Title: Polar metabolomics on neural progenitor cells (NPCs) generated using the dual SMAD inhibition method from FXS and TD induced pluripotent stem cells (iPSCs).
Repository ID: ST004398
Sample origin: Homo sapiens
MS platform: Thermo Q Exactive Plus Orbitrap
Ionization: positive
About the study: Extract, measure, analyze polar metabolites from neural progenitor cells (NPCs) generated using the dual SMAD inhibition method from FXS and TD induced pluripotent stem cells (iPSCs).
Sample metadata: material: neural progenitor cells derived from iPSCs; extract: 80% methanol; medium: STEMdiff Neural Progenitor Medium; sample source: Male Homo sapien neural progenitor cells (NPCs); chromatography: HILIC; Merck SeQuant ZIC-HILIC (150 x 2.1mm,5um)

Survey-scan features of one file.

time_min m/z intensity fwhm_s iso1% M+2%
8.36 130.159 2.5e6 39 - -
8.36 155.043 1.1e6 7 - -
8.39 87.045 5.1e6 6 - -
8.39 473.119 1.6e6 11 19 -
8.41 104.071 1.6e7 4 - -
8.41 74.097 5.0e6 30 - -
8.41 88.076 3.0e6 6 - -
8.41 110.072 1.8e6 32 - -
8.43 190.071 3.3e6 10 7 -
8.43 123.055 3.1e6 35 - -
8.43 361.182 2.3e6 13 11 -
8.46 86.061 8.8e6 6 5 -
8.48 87.045 1.2e7 6 5 -
8.51 308.091 1.7e8 11 10 4
8.51 104.071 4.2e7 10 4 -
8.51 179.048 2.4e6 11 7 4
8.51 76.040 1.4e6 4 - -
8.51 118.061 1.0e6 4 - -
8.51 233.059 9.9e5 11 - -
8.53 330.073 1.8e7 16 11 4
8.53 86.061 9.6e6 10 5 -
8.53 148.080 3.0e6 10 - -
8.53 346.047 2.8e6 16 13 11
8.53 615.175 2.6e6 10 24 9
8.53 637.158 1.0e6 13 29 -
8.55 102.055 3.2e6 6 - -
8.58 156.077 1.1e7 23 7 1
8.58 76.040 3.7e6 10 - -
8.58 110.072 2.0e6 10 - -
8.60 84.045 2.3e7 10 5 -
8.60 106.050 7.8e6 7 - -
8.60 118.061 7.3e6 10 3 -
8.60 513.140 2.9e6 7 14 -
8.60 130.159 2.2e6 25 11 -
8.60 86.097 2.0e6 6 - -
8.60 491.157 1.6e6 7 19 -
8.62 148.060 1.3e8 8 0 1
8.62 262.050 1.3e7 37 3 -
8.62 399.144 8.7e6 8 15 -
8.62 149.064 7.2e6 8 13 -
8.62 102.055 7.0e6 8 - -
8.65 98.984 1.7e6 6 - -
8.65 222.029 1.1e6 25 - -
8.65 395.161 1.0e6 27 - -
8.67 216.063 5.3e6 11 - -
8.67 176.055 2.8e6 13 - -
8.67 184.092 1.7e6 11 - -
8.67 184.052 1.5e6 17 - -
8.67 399.129 1.1e6 8 - -
8.67 184.036 9.5e5 7 - -
8.69 86.097 4.4e6 6 9 -
8.69 184.049 3.7e6 7 - -
8.69 184.095 2.8e6 11 - -
8.69 104.107 2.7e6 7 - -
8.69 184.101 2.4e6 11 - -
8.69 166.026 8.6e5 14 - -
8.72 367.139 2.2e8 15 10 2
8.72 185.071 6.5e6 14 - -
8.72 182.866 2.1e6 14 - -
8.72 572.187 1.0e6 13 - -
8.74 184.073 1.9e9 14 5 1
8.74 550.205 8.3e6 11 22 -
8.74 125.000 6.0e6 15 - -
8.74 185.292 2.0e6 14 - -
8.74 378.124 1.4e6 18 33 -
8.74 158.045 9.7e5 14 - -
8.76 367.163 1.5e6 14 - -
8.76 367.159 1.1e6 15 - -
8.76 733.271 9.6e5 7 - -
8.79 184.098 3.6e6 14 - -
8.79 182.863 1.4e6 11 - -
8.79 185.295 1.3e6 11 - -
8.79 162.076 1.2e6 10 - -
8.79 159.077 8.5e5 14 - -
8.81 176.103 1.3e6 11 - -
8.81 88.040 1.1e6 23 - -
8.81 582.210 9.3e5 18 - -
8.83 134.045 6.0e6 13 5 -
8.83 427.106 5.7e6 21 13 -
8.83 389.121 3.2e6 20 - -
8.88 206.055 6.3e6 25 6 -
8.93 130.159 2.3e6 6 - -
8.95 74.097 5.0e6 18 - -
8.95 86.097 4.7e6 6 - -
8.95 113.108 2.2e6 56 - -
8.95 111.092 1.7e6 6 - -
8.95 139.123 8.5e5 92 - -
9.00 88.076 2.5e6 13 - -
9.00 148.060 2.3e6 14 7 -
9.00 428.036 1.8e6 13 11 -
9.02 123.040 1.3e6 33 14 -
9.05 123.056 3.1e6 10 - -
9.05 395.109 2.8e6 10 11 -
9.05 86.097 2.6e6 16 - -
9.05 489.114 1.9e6 11 19 -
9.07 212.043 2.9e7 11 4 1
9.07 423.078 2.7e6 9 9 -
9.09 245.113 1.1e6 11 15 -
9.09 405.009 7.7e5 13 - -
9.12 204.087 3.7e6 11 10 -
9.12 608.089 3.5e6 13 20 6
9.12 138.055 1.7e6 11 8 -
9.12 72.081 1.5e6 11 - -
9.14 146.027 1.1e6 13 - -
9.14 115.123 1.1e6 89 - -
9.16 104.107 1.1e7 6 13 -
9.16 192.032 3.8e6 16 6 4
9.16 630.071 8.4e5 11 17 -
9.21 72.081 1.3e6 18 - -
9.24 111.092 7.6e5 13 - -
9.26 156.077 7.7e6 16 8 -
9.26 110.072 1.5e6 21 7 -
9.28 104.107 2.4e7 14 0 -
9.28 164.008 1.7e6 18 - -
9.28 231.097 1.4e6 14 11 -
9.31 305.027 1.4e6 13 6 -
9.31 105.111 1.2e6 13 7 -
9.31 325.092 9.8e5 9 12 -
9.35 283.045 1.7e7 10 5 2
9.35 424.064 3.6e6 9 8 2
9.35 86.097 2.1e6 10 - -
9.35 565.083 1.1e6 9 9 -
9.38 142.026 4.5e7 14 0 1
9.40 589.029 7.8e5 10 13 -
9.42 143.030 1.1e6 14 - -
9.42 309.094 9.9e5 64 12 -
9.42 545.987 8.2e5 8 13 -
9.45 204.087 8.5e5 14 10 -
9.47 502.945 1.4e6 10 10 -
9.50 459.902 2.2e6 13 8 3
9.52 98.985 1.5e6 11 - -
9.57 416.860 2.5e6 14 5 4
9.57 336.894 1.1e6 18 - -
9.57 268.102 7.9e5 18 - -
9.59 131.118 3.0e6 10 - -
9.66 88.022 1.3e6 18 4 5
9.66 319.072 8.4e5 10 - -
9.68 223.075 2.1e7 13 7 4
9.68 88.076 2.8e6 20 - -
9.68 245.056 7.9e5 14 8 -
9.71 115.123 8.9e5 11 - -
9.73 131.118 6.0e6 18 7 -
9.73 114.092 2.4e6 26 6 -
9.73 72.081 1.4e6 26 - -
9.76 104.107 1.6e7 10 - -
9.76 447.067 1.4e6 10 12 -
9.76 324.059 1.1e6 11 10 -
9.78 310.113 1.3e6 10 13 -
9.85 104.107 1.6e7 13 6 -
9.92 123.040 9.8e5 20 - -
9.92 627.949 7.9e5 16 24 16
9.95 508.003 1.4e7 13 11 3
9.95 529.970 2.4e6 13 25 18
9.95 136.062 1.7e6 27 6 -
9.95 570.999 1.2e6 13 26 16
9.97 405.009 2.6e6 11 10 3
9.97 72.081 1.4e6 20 - -
9.97 422.036 1.3e6 13 11 -
9.97 584.088 8.5e5 13 19 -
9.99 337.171 1.1e6 11 12 -
9.99 100.112 1.0e6 95 - -
9.99 122.071 8.5e5 50 - -
9.99 142.026 8.0e5 24 - -
10.02 265.112 2.4e6 31 13 4
10.04 291.130 6.3e6 11 11 2
10.09 115.123 9.6e5 21 - -
10.11 100.112 1.1e6 9 - -
10.25 74.097 5.5e6 73 - -
10.28 305.098 5.3e7 10 12 2
10.28 350.155 3.8e7 13 13 2
10.28 148.060 1.8e7 10 5 1
10.28 327.080 1.1e7 11 12 2
10.28 631.170 4.4e6 7 27 6
10.28 84.045 2.3e6 9 5 -
10.28 287.087 1.8e6 10 13 -
10.28 72.081 1.4e6 7 - -
10.28 123.041 9.9e5 21 - -
10.30 343.054 1.8e6 13 12 6
10.49 242.642 8.7e5 16 23 -
10.52 86.097 1.6e6 27 - -
10.61 238.038 8.4e5 12 8 -
10.64 74.097 5.0e6 23 - -
10.66 203.150 1.7e6 17 8 -
10.71 74.097 5.3e6 14 - -
10.78 613.159 1.6e7 11 25 10
10.78 156.077 2.5e6 79 - -
10.78 635.141 2.2e6 11 24 10
10.80 307.083 1.8e6 11 25 -
10.83 263.087 7.8e5 11 10 -
10.88 249.072 2.2e6 11 9 -
10.88 86.097 2.1e6 10 5 -
10.95 502.002 1.2e6 11 10 4
10.97 484.976 2.0e6 11 10 4
11.07 215.016 9.0e5 10 7 -
11.12 322.993 2.4e6 14 - -
11.12 362.985 1.2e6 17 7 -
11.12 341.003 1.0e6 17 7 -
11.12 100.112 9.8e5 102 - -
11.14 88.076 3.0e6 85 - -
11.26 74.097 4.9e6 33 - -
